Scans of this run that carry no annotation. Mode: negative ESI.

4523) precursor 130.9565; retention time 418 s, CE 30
90.902:100%|66.675:89%

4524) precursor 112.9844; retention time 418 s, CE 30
105.700:100%|72.635:81%|54.923:75%

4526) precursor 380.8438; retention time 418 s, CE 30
128.958:100%|213.984:4%

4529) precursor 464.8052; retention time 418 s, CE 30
128.958:100%|212.921:4%

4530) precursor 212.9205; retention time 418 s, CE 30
128.959:100%|64.969:22%|149.116:6%|142.004:6%

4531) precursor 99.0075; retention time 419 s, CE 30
71.013:100%|99.007:37%|83.057:29%|63.979:27%|70.038:24%

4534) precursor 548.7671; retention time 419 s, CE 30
128.958:100%|296.883:6%|212.921:6%

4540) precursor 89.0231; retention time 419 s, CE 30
89.023:100%|59.013:36%|73.186:28%|84.923:27%

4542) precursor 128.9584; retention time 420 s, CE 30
101.351:100%|76.614:99%|86.194:98%|71.276:90%

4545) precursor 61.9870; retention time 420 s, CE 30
61.987:100%

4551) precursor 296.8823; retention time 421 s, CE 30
128.958:100%

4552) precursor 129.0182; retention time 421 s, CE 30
67.017:100%|56.938:72%|71.978:70%

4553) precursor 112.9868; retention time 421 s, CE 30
85.028:100%|76.684:26%|60.695:25%|57.704:25%

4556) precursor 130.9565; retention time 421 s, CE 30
83.737:100%

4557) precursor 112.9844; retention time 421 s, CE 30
85.028:100%|51.787:62%|70.750:57%|82.251:56%|59.784:56%|73.919:53%|73.531:48%

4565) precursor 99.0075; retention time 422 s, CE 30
71.013:100%|99.008:26%|78.965:13%|61.067:9%

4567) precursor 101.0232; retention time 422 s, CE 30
73.028:100%|55.018:93%

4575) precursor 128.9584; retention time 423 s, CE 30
57.033:100%|104.816:96%|72.667:94%|95.154:92%|67.018:88%

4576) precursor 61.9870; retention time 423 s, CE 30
61.987:100%

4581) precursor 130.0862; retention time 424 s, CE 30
130.086:100%|61.987:13%|55.806:3%|70.221:3%|55.005:3%|75.403:3%|67.155:3%|93.249:3%

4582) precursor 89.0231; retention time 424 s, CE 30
89.023:100%|71.013:24%|59.013:21%|86.541:18%|67.327:16%|74.562:15%|52.450:15%

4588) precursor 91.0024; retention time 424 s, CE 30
61.620:100%|75.490:84%|80.495:82%

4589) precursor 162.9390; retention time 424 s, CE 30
61.987:100%

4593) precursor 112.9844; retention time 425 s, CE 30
85.028:100%|68.102:57%|56.621:51%|68.994:48%|64.433:47%

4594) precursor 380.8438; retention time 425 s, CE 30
128.958:100%|213.230:18%|207.049:2%|112.954:2%|229.075:2%

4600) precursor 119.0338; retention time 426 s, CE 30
59.012:100%|71.012:11%|93.368:9%|64.000:9%|64.163:8%

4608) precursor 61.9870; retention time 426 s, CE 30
61.987:100%

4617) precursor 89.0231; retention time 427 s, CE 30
89.023:100%|71.012:41%|59.013:36%|66.812:19%|72.627:15%

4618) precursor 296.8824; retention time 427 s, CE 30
128.958:100%|214.658:13%|290.284:2%|87.319:2%|192.564:2%|74.643:2%|70.901:2%

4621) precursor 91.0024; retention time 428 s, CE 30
64.713:100%|87.620:86%|83.030:80%|54.276:76%

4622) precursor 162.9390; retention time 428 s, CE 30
61.987:100%

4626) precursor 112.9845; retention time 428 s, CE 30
85.028:100%|68.995:67%|68.065:46%|102.973:45%

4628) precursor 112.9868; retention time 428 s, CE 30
85.028:100%|68.994:74%|52.003:56%|57.894:50%

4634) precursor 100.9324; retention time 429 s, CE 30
100.932:100%|73.028:15%|55.017:11%|59.012:10%|97.130:8%

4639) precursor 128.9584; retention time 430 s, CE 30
67.018:100%|57.033:85%|72.123:83%|102.143:80%|59.731:70%|50.519:68%

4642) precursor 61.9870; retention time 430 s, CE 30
61.987:100%

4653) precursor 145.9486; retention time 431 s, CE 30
61.987:100%|100.063:6%|75.658:6%

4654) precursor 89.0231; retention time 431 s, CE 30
89.023:100%|59.012:69%|71.013:17%|66.358:15%

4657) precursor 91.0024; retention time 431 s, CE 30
69.506:100%|79.923:94%|79.431:83%

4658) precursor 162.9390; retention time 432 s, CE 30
61.987:100%

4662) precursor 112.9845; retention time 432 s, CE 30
68.994:100%|85.028:41%|104.897:28%|61.007:27%

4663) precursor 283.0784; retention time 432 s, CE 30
61.987:100%

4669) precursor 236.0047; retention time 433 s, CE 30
61.987:100%|142.998:11%|217.297:4%

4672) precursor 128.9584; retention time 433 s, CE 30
57.033:100%|67.018:98%|61.090:39%

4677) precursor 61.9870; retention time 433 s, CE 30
61.987:100%

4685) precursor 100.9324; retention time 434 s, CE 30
100.932:100%|73.028:8%|59.013:6%|55.018:5%|94.968:4%

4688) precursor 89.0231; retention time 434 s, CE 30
59.013:100%|89.023:95%|71.013:26%

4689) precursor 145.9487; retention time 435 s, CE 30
61.987:100%|105.867:9%|61.314:9%|67.710:8%

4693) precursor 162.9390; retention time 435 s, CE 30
61.987:100%

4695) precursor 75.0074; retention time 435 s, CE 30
75.007:100%|72.992:3%

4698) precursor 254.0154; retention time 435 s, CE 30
61.987:100%|215.478:4%

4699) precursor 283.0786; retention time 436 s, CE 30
61.987:100%|151.025:55%

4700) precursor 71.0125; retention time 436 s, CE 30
71.013:100%|58.226:7%|50.913:7%

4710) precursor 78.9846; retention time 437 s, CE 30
63.961:100%|78.985:10%

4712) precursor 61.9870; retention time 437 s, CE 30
61.987:100%

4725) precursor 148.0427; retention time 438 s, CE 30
54.678:100%|52.703:100%|58.670:94%

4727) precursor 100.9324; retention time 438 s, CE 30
100.932:100%|55.018:14%|73.028:11%|59.013:5%|83.012:5%

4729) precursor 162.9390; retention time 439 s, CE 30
61.987:100%|78.985:3%

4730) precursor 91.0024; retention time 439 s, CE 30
74.116:100%|69.150:92%|53.141:91%|82.727:90%

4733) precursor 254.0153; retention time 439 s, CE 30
61.987:100%

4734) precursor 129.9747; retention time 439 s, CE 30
61.987:100%|67.582:4%|50.639:3%|62.176:3%|112.538:3%|52.415:3%|61.904:3%|120.498:3%|51.436:3%|50.544:3%|55.205:3%|53.956:3%

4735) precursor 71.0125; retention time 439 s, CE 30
71.013:100%|52.269:4%|65.176:4%

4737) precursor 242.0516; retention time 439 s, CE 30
61.987:100%

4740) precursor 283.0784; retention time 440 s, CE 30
61.987:100%

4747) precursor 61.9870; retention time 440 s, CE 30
61.987:100%

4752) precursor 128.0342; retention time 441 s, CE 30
128.034:100%|50.930:1%

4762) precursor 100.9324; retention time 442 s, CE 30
100.932:100%|55.018:27%|73.028:15%|59.013:13%|71.013:4%

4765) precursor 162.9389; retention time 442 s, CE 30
61.987:100%|103.003:2%

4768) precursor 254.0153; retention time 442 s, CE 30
61.987:100%

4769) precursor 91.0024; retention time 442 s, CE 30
55.471:100%|88.704:98%|62.760:92%

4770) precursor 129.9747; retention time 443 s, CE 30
61.987:100%|88.774:3%|96.111:3%|97.161:2%

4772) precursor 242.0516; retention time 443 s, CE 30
61.987:100%

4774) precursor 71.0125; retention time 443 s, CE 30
71.013:100%|53.002:4%|62.001:3%|64.748:3%

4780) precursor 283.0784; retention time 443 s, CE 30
61.987:100%

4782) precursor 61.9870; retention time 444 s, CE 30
61.987:100%

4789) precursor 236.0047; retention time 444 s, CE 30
61.987:100%|142.998:12%|218.258:3%

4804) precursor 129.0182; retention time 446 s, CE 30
67.018:100%|89.873:54%|127.012:48%

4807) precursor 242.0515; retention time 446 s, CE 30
61.987:100%

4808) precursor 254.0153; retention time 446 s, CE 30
61.987:100%

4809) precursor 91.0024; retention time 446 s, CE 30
62.002:100%|60.942:94%

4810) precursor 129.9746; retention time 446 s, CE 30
61.987:100%|56.649:3%|63.157:2%

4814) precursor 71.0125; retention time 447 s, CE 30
71.012:100%|63.328:4%

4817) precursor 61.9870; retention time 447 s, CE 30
61.987:100%

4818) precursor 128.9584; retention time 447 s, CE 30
57.033:100%|67.018:65%|55.018:49%

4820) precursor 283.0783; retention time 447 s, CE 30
61.987:100%

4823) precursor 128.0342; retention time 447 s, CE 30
128.034:100%|82.028:1%|111.626:1%|55.754:1%|88.244:1%|71.888:1%

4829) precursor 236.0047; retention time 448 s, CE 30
61.987:100%|142.998:11%

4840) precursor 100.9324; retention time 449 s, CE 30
100.932:100%|55.018:7%|73.028:7%|59.013:5%

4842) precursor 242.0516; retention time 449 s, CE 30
61.987:100%

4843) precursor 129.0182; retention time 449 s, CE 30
67.018:100%|129.018:40%|57.033:34%|59.087:24%|103.047:22%

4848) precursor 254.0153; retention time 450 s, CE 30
61.987:100%

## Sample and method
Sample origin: Arabidopsis thaliana
MS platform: Thermo Q Exactive HF hybrid Orbitrap
This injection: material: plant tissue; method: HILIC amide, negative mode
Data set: Arabidopsis Nit1 knockout metabolomics
Repository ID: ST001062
